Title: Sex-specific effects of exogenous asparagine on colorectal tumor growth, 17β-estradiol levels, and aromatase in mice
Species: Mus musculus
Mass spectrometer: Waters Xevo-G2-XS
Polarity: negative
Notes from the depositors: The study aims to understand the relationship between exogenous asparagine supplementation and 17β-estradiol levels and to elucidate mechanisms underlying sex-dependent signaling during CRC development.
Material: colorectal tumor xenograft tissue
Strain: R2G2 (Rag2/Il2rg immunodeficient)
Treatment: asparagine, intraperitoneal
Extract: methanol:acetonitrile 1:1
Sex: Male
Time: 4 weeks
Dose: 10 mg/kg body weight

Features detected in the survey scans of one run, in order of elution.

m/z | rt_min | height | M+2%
806.591 | 8.10 | 1.7e3 | -
1071.176 | 8.10 | 1.3e3 | -
649.572 | 8.10 | 2.0e3 | -
775.077 | 8.11 | 2.4e3 | -
982.631 | 8.11 | 1.5e3 | -
805.608 | 8.11 | 1.1e3 | -
826.104 | 8.12 | 4.7e3 | -
774.578 | 8.12 | 1.6e3 | -
825.604 | 8.12 | 1.6e3 | -
669.578 | 8.12 | 1.1e3 | -
248.974 | 8.13 | 1.4e3 | -
774.094 | 8.13 | 1.4e3 | -
662.582 | 8.13 | 1.5e3 | -
794.590 | 8.14 | 1.6e3 | -
650.067 | 8.14 | 2.2e3 | -
971.119 | 8.15 | 1.4e3 | -
506.059 | 8.15 | 1.4e3 | -
970.630 | 8.15 | 1.2e3 | -
740.181 | 8.15 | 1.1e3 | -
353.997 | 8.15 | 1.7e3 | -
763.071 | 8.16 | 1.4e3 | -
360.970 | 8.16 | 9.7e2 | -
783.563 | 8.16 | 9.0e2 | -
651.074 | 8.17 | 9.3e2 | -
990.135 | 8.17 | 9.2e2 | -
827.112 | 8.18 | 1.2e3 | -
1034.489 | 8.18 | 5.8e3 | -
775.867 | 8.18 | 1.8e3 | -
776.115 | 8.18 | 1.6e3 | -
990.632 | 8.19 | 1.3e3 | -
670.580 | 8.20 | 1.2e3 | -
946.197 | 8.20 | 2.6e3 | -
756.754 | 8.20 | 1.6e3 | -
757.153 | 8.20 | 1.3e3 | -
757.353 | 8.20 | 1.1e3 | -
398.824 | 8.21 | 3.9e3 | -
946.448 | 8.21 | 2.7e3 | -
998.628 | 8.21 | 8.7e2 | -
145.096 | 8.21 | 2.1e3 | -
991.635 | 8.21 | 1.4e3 | -
